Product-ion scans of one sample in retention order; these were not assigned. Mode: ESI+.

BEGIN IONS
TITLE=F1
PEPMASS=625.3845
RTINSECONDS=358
149.097 6
172.040 6
172.064 6
196.240 6
202.088 9
215.088 7
217.074 6
259.123 5
267.712 7
283.096 7
287.146 6
288.361 7
375.199 7
377.953 7
415.821 7
444.666 5
497.689 6
515.947 7
534.258 6
543.099 6
554.289 7
602.874 6
603.011 5
616.541 6
622.420 14
622.704 7
623.330 5
625.394 100
END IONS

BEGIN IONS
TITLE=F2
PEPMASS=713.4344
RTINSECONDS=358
140.963 80
224.939 63
232.087 92
243.116 73
246.107 65
283.163 78
288.165 92
301.147 67
304.146 82
304.903 73
315.174 61
364.950 96
371.155 100
377.884 61
381.288 59
383.861 63
392.855 75
406.310 84
409.183 75
465.087 59
475.189 94
500.842 65
569.256 78
574.091 69
583.428 78
599.346 69
614.778 67
643.355 65
END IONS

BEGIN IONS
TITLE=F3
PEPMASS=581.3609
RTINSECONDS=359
127.040 6
128.947 4
133.063 5
142.056 5
156.071 5
185.081 5
189.055 5
199.108 6
215.120 5
243.119 8
254.089 5
257.125 5
259.114 6
307.068 5
318.160 5
318.870 5
321.320 5
331.177 9
333.183 5
368.040 5
375.194 7
470.213 5
470.247 5
509.287 7
510.262 6
571.338 6
571.932 6
581.367 100
END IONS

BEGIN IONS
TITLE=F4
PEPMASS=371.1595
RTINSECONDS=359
106.099 43
140.101 36
196.921 62
242.994 40
255.229 43
276.865 23
282.270 32
283.262 76
297.099 29
324.324 100
371.157 64
END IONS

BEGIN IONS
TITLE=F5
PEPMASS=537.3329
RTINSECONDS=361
127.038 42
133.100 37
134.992 40
142.059 38
155.071 50
156.945 38
158.047 42
168.886 40
172.074 39
184.103 42
188.085 36
197.033 43
199.092 57
200.101 40
215.094 38
216.117 38
258.723 38
261.252 36
278.069 38
278.916 37
287.147 100
295.133 36
303.149 55
331.159 37
374.991 42
383.390 43
444.918 36
497.804 37
END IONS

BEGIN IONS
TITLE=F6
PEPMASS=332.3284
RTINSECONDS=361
149.065 23
163.114 30
199.075 30
214.974 37
215.126 22
240.152 6
240.272 100
241.274 41
242.282 7
250.939 26
263.105 18
281.277 24
END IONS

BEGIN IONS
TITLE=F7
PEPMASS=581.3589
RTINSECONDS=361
128.146 14
155.066 9
200.095 11
228.123 10
229.107 9
259.130 13
304.146 8
315.153 10
357.144 9
371.185 13
371.930 10
384.884 10
389.207 10
393.068 9
436.511 13
439.085 9
487.722 9
496.606 7
496.753 10
499.102 6
510.114 11
510.266 11
512.202 12
533.752 7
540.329 10
564.304 9
579.526 7
581.362 100
END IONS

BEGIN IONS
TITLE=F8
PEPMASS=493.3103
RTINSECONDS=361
125.068 16
127.040 13
140.083 9
141.086 12
142.058 13
143.996 8
171.058 11
201.116 14
211.029 11
225.973 8
256.006 7
302.194 9
306.005 6
348.174 10
357.156 6
360.145 10
365.152 8
381.203 7
383.172 7
387.653 6
402.170 7
421.200 8
422.217 8
429.137 8
479.124 10
484.848 10
491.183 8
493.313 100
END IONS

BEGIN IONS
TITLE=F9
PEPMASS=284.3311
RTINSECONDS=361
131.060 49
152.089 47
165.056 52
171.078 44
235.160 51
279.205 46
284.331 100
END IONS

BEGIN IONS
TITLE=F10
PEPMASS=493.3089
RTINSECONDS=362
107.966 19
111.042 15
112.052 31
118.919 14
127.038 15
129.993 16
142.059 15
150.034 14
171.066 16
172.067 30
173.139 22
199.890 16
208.042 15
212.919 16
220.999 14
259.124 15
282.976 14
287.173 17
316.898 14
329.951 18
356.108 15
365.146 25
373.048 15
381.187 15
384.151 15
428.358 19
441.135 16
493.316 100
END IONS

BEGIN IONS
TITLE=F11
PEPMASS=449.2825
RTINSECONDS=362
128.952 77
129.074 72
130.073 68
134.997 100
172.840 81
189.097 77
215.100 65
222.964 77
229.946 75
244.088 72
258.999 79
271.117 61
273.034 70
287.295 74
288.002 70
351.141 79
369.132 63
383.157 82
386.205 72
386.338 84
387.158 65
401.200 74
403.143 91
411.660 77
421.139 82
423.193 86
433.117 65
447.289 79
END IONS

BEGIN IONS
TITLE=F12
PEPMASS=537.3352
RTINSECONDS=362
105.070 25
229.092 39
237.746 20
268.133 20
295.106 18
322.056 21
358.157 10
365.156 26
387.129 27
402.153 20
408.218 14
423.143 16
425.237 20
426.211 18
427.078 18
433.838 7
456.338 20
462.935 27
465.253 20
475.216 21
477.309 21
515.618 26
529.393 22
533.854 24
534.148 14
534.783 15
535.345 26
537.341 100
END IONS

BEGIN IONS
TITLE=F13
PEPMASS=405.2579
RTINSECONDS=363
116.071 17
119.088 40
127.035 31
133.061 40
133.080 26
134.073 28
171.014 20
209.060 28
232.880 24
255.993 27
266.746 23
271.120 24
284.263 10
300.054 10
303.366 23
318.061 27
321.310 24
329.257 29
332.092 28
347.243 18
348.141 25
363.154 7
387.152 21
401.072 11
403.279 30
405.262 100
END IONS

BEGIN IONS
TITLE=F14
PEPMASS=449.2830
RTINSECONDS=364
139.058 30
149.024 32
191.039 30
195.987 26
217.063 21
240.924 38
254.997 26
269.994 24
273.014 20
279.115 22
288.010 29
288.774 20
291.014 19
352.126 38
362.021 18
368.977 21
383.168 19
392.674 33
398.056 20
403.167 22
405.000 22
405.156 29
405.185 31
405.232 23
419.178 19
446.242 24
447.292 38
449.284 100
END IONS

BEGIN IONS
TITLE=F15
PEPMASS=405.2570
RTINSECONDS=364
133.065 42
135.080 26
142.983 41
144.953 26
223.146 22
283.256 29
283.267 21
283.275 30
284.264 26
289.119 39
292.129 30
303.740 15
325.296 12
325.322 7
332.095 28
332.726 29
349.126 20
376.006 41
387.160 27
401.183 32
405.260 100
END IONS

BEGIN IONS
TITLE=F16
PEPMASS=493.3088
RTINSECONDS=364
118.932 46
154.972 59
155.069 59
198.822 60
214.756 35
224.101 34
256.991 38
259.108 37
333.991 55
345.336 56
351.129 62
352.361 33
357.138 45
365.137 43
366.187 45
383.149 57
389.148 35
401.169 100
402.169 34
405.168 62
410.147 46
415.943 34
419.185 40
436.432 59
437.206 34
455.339 46
491.268 35
491.374 44
END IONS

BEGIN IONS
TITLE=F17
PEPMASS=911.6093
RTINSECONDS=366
134.999 78
188.921 65
203.034 76
213.948 82
301.136 76
309.189 67
312.044 65
352.682 69
359.137 55
360.866 65
369.209 100
371.173 84
384.177 67
415.204 82
421.226 82
454.078 67
462.103 74
478.174 88
500.806 69
536.057 71
563.146 61
604.717 67
658.409 67
667.994 73
697.079 61
778.985 61
833.271 71
906.976 57
END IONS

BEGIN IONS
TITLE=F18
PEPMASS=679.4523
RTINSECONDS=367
107.972 17
129.989 21
162.969 11
197.242 2
221.051 12
244.782 15
265.197 18
266.971 12
279.158 11
302.984 20
321.241 22
357.132 18
390.185 15
393.202 11
399.152 11
421.211 7
433.157 15
512.079 10
528.243 11
529.131 15
545.141 17
565.094 6
612.362 14
615.089 15
615.874 8
622.048 13
625.682 12
679.458 100
END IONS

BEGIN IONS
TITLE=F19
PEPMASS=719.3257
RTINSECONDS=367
221.075 34
224.903 20
225.103 37
243.991 30
298.191 27
308.986 36
357.146 40
371.162 100
371.902 32
372.166 47
373.155 31
377.392 34
386.177 41
413.154 39
421.232 44
431.167 32
433.124 34
442.130 21
443.914 36
445.661 33
455.181 28
518.024 61
521.136 24
540.754 27
545.853 29
634.300 37
648.093 27
717.308 28
END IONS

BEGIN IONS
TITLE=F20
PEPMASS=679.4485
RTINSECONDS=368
116.889 35
133.976 38
141.126 34
158.959 33
175.087 28
230.015 36
250.196 28
253.072 37
287.281 34
296.904 55
300.895 34
321.913 32
334.238 46
342.048 33
357.152 35
362.995 34
365.127 41
371.166 100
372.166 38
383.905 50
395.238 32
419.184 30
422.864 51
427.152 33
524.080 42
524.737 39
537.405 30
599.317 28
END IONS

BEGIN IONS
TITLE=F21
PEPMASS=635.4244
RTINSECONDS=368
212.884 20
279.115 20
326.122 14
357.126 16
357.784 7
364.825 5
371.159 14
372.187 19
379.134 11
387.873 12
401.171 19
409.107 17
430.180 24
446.477 21
451.161 20
456.869 25
505.114 14
537.405 12
543.406 14
553.370 11
557.047 10
561.740 11
575.265 11
593.378 11
596.082 19
633.824 15
635.430 100
END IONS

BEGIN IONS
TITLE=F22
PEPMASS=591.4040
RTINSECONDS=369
156.948 26
220.936 39
256.902 27
286.870 22
293.089 28
317.209 17
338.058 18
341.121 22
357.133 27
358.157 31
365.144 28
366.138 37
371.156 40
372.165 27
419.172 19
502.532 31
509.323 21
568.858 16
570.867 6
591.412 100
END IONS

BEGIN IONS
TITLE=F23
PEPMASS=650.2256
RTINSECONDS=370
121.066 28
132.857 24
146.995 31
163.844 25
182.082 24
206.935 31
226.090 28
246.785 22
293.218 21
316.145 24
317.137 100
317.170 16
317.206 20
318.143 55
319.091 27
357.145 33
365.134 33
366.145 25
371.159 18
371.213 23
382.919 24
392.836 27
395.345 22
418.916 23
586.191 24
588.347 30
591.257 17
650.230 17
END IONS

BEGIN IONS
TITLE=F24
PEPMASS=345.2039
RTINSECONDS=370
105.034 93
106.033 48
163.078 38
167.060 37
182.096 100
184.172 14
210.098 55
222.082 46
240.964 37
276.998 61
327.209 49
342.844 12
END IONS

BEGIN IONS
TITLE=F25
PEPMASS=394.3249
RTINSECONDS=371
184.102 70
185.013 48
203.926 43
246.085 40
269.010 40
278.016 35
283.029 37
357.148 100
394.327 78
END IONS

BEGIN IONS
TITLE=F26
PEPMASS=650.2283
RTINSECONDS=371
102.064 34
204.998 22
286.121 26
304.899 35
305.271 39
317.139 100
317.259 29
318.128 31
324.073 27
339.047 41
371.174 32
372.177 37
379.115 34
381.094 29
395.261 24
429.112 28
429.846 34
433.365 37
464.550 31
469.147 34
499.084 29
566.117 21
571.190 22
574.382 21
585.058 29
647.462 40
648.443 42
650.235 38
END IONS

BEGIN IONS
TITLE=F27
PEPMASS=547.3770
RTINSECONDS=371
129.952 5
141.140 16
168.940 15
171.063 8
188.085 14
192.790 11
193.005 17
202.980 13
220.939 25
232.087 19
250.177 21
303.875 11
311.141 15
342.250 10
365.151 19
368.361 18
371.158 14
371.726 25
380.251 10
438.159 13
478.135 17
503.357 12
523.952 13
544.478 15
544.845 21
545.249 18
545.332 14
547.372 100
END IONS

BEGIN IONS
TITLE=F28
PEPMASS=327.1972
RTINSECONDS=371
97.066 64
105.066 80
119.047 42
153.006 59
160.072 79
160.930 47
186.038 100
186.221 71
218.267 47
284.152 62
289.362 55
313.153 52
END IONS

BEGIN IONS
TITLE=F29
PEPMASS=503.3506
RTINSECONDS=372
124.076 18
126.095 14
153.990 13
187.894 8
202.051 18
204.921 11
205.050 19
249.189 20
260.095 14
273.991 15
292.033 13
302.876 16
325.888 12
359.352 4
367.261 11
371.181 10
371.979 24
396.988 16
401.155 14
403.170 13
403.246 16
433.004 14
434.156 16
435.127 13
492.291 16
497.160 14
500.935 6
503.354 100
END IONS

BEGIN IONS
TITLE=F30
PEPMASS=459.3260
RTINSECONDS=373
135.082 11
164.972 18
197.080 15
208.832 11
247.085 7
264.035 13
267.133 10
274.961 7
288.131 12
289.149 9
303.008 11
313.353 12
350.969 10
371.120 7
371.147 12
372.179 14
390.189 12
408.652 17
435.247 17
456.724 10
457.239 12
457.345 8
459.330 100
END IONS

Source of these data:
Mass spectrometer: maXis
Study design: Spectral library of NIH Natural Product Library compounds, each acquired as a single pure compound at 10 µM in methanol by LC-MS/MS. There is no biological comparison; the runs serve as reference spectra.
Method: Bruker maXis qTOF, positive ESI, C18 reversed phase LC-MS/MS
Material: natural product library compound MLS000863647
Run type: standard
Study: NIH Natural Products Library
